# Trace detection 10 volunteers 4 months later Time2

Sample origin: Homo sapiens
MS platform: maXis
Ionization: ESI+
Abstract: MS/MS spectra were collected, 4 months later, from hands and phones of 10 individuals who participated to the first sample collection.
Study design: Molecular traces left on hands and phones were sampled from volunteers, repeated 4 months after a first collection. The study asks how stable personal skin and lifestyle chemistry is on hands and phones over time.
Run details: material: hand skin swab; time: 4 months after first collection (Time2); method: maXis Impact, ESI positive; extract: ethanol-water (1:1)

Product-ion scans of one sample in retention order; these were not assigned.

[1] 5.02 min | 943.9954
943.997 (100), 835.003 (20), 700.264 (18), 623.728 (21), 621.266 (21), 505.276 (19), 500.015 (21), 443.085 (18), 358.180 (23), 297.017 (20)

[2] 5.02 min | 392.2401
390.192 (74), 379.181 (69), 375.334 (69), 320.688 (74), 307.382 (68), 218.104 (64), 181.160 (59), 172.140 (59), 171.138 (100), 157.102 (62)

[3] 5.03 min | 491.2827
491.283 (100), 489.279 (9), 279.021 (7), 278.150 (7), 245.072 (7), 227.065 (7), 172.142 (13), 171.137 (17), 124.044 (7), 121.098 (7)

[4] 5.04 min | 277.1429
277.140 (100), 259.139 (19), 252.145 (19), 235.087 (18), 212.945 (24), 202.043 (25), 186.071 (19), 160.052 (22), 149.017 (20), 81.068 (17)

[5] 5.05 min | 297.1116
297.111 (100), 290.289 (17), 284.140 (19), 247.126 (20), 193.164 (22), 164.111 (16), 163.146 (16), 161.134 (17), 142.938 (21), 93.067 (18)

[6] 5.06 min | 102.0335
100.034 (21), 97.028 (24), 97.010 (10), 91.026 (31), 89.023 (10), 88.023 (100), 84.960 (8), 82.022 (11), 80.025 (10), 79.017 (54)

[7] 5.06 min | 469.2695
469.265 (100), 467.268 (25), 436.213 (18), 340.168 (17), 337.102 (17), 297.098 (17), 171.139 (32), 102.063 (19), 93.073 (17), 85.099 (17)

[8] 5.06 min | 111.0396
107.009 (48), 106.037 (53), 106.017 (52), 100.011 (52), 98.006 (48), 91.030 (59), 89.008 (71), 88.022 (100), 88.002 (48), 79.014 (56)

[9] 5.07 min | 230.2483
230.248 (100), 214.110 (7), 200.975 (7), 200.126 (8), 188.976 (5), 187.235 (8), 166.108 (7), 161.986 (5), 137.096 (5), 120.091 (6)

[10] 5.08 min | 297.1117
297.112 (100), 293.130 (34), 288.153 (36), 269.123 (41), 236.160 (38), 140.022 (45), 130.074 (38), 127.115 (42), 109.059 (34), 107.048 (40)

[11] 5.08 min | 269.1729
269.176 (100), 265.852 (6), 256.117 (12), 247.117 (9), 226.040 (8), 225.048 (10), 218.027 (9), 167.107 (10), 115.084 (8), 82.073 (8)

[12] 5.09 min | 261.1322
261.133 (100), 259.139 (24), 250.114 (21), 236.108 (22), 217.079 (20), 192.100 (20), 175.089 (20), 164.116 (21), 107.091 (23), 81.072 (18)

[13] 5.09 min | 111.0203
109.021 (54), 102.034 (55), 101.014 (56), 100.018 (58), 97.028 (100), 97.012 (78), 91.028 (54), 88.022 (94), 82.021 (49), 78.998 (51)

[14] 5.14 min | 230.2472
230.249 (100), 222.063 (22), 212.242 (20), 206.940 (22), 202.105 (22), 197.080 (20), 196.040 (18), 189.132 (23), 161.131 (25), 123.967 (28)

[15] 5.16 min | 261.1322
261.131 (100), 230.962 (28), 219.089 (18), 203.143 (17), 189.072 (17), 183.097 (20), 182.019 (21), 165.112 (24), 155.029 (19), 131.002 (17)

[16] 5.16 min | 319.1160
319.118 (78), 317.174 (100), 300.188 (40), 290.139 (49), 275.200 (41), 259.196 (44), 247.201 (46), 229.090 (47), 221.047 (48), 163.004 (41)

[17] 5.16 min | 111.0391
109.021 (98), 101.014 (27), 100.137 (55), 98.966 (61), 97.125 (20), 97.027 (100), 97.008 (80), 88.025 (89), 88.000 (94), 79.015 (80)

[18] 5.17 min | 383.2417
383.244 (33), 381.257 (35), 381.187 (100), 343.103 (13), 297.127 (17), 281.119 (14), 271.151 (14), 241.162 (15), 199.120 (15), 192.105 (13)

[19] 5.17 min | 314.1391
314.138 (67), 308.161 (74), 272.986 (69), 261.116 (100), 259.119 (75), 246.142 (75), 236.208 (73), 220.030 (70), 209.113 (69), 107.087 (74)

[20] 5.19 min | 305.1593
305.155 (100), 288.887 (19), 280.861 (24), 276.122 (21), 237.072 (27), 227.063 (25), 146.990 (24), 131.027 (19), 110.103 (25), 107.085 (21)

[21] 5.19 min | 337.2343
337.236 (100), 297.143 (25), 275.161 (26), 266.973 (32), 245.122 (28), 238.044 (28), 237.124 (25), 223.126 (31), 187.151 (27), 165.091 (24)

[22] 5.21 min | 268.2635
268.264 (100), 238.152 (5), 237.127 (6), 225.078 (7), 214.778 (5), 191.086 (5), 173.070 (5), 156.024 (6), 139.007 (6), 98.980 (5)

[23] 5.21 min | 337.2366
337.238 (100), 335.232 (19), 317.169 (22), 254.134 (22), 227.047 (26), 222.090 (19), 207.090 (19), 203.057 (19), 192.103 (22), 111.076 (21)

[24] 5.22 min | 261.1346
261.134 (100), 251.110 (17), 245.122 (19), 222.182 (21), 215.093 (16), 212.120 (19), 203.074 (17), 172.975 (17), 134.072 (16), 110.015 (21)

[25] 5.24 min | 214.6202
212.118 (100), 203.110 (48), 201.004 (31), 182.105 (19), 167.100 (18), 160.993 (17), 158.996 (17), 152.984 (17), 124.993 (18), 98.976 (19)

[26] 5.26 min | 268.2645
268.262 (100), 250.139 (31), 245.091 (50), 227.899 (28), 227.050 (31), 205.158 (28), 171.051 (29), 159.057 (34), 135.081 (38), 98.984 (46)

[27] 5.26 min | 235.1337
228.964 (34), 213.136 (34), 212.121 (100), 203.110 (67), 202.130 (34), 194.111 (37), 175.097 (32), 162.080 (31), 158.999 (66), 98.976 (41)

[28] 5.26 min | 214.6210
212.120 (100), 203.113 (80), 182.102 (44), 181.118 (50), 181.088 (48), 171.091 (54), 110.977 (45), 103.042 (50), 85.101 (39), 84.960 (52)

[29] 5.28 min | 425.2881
425.288 (100), 364.147 (10), 359.151 (15), 323.185 (7), 323.117 (8), 305.113 (10), 269.094 (7), 215.088 (17), 197.081 (6), 173.077 (6)

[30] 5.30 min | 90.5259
88.024 (100), 79.018 (39), 78.999 (26)
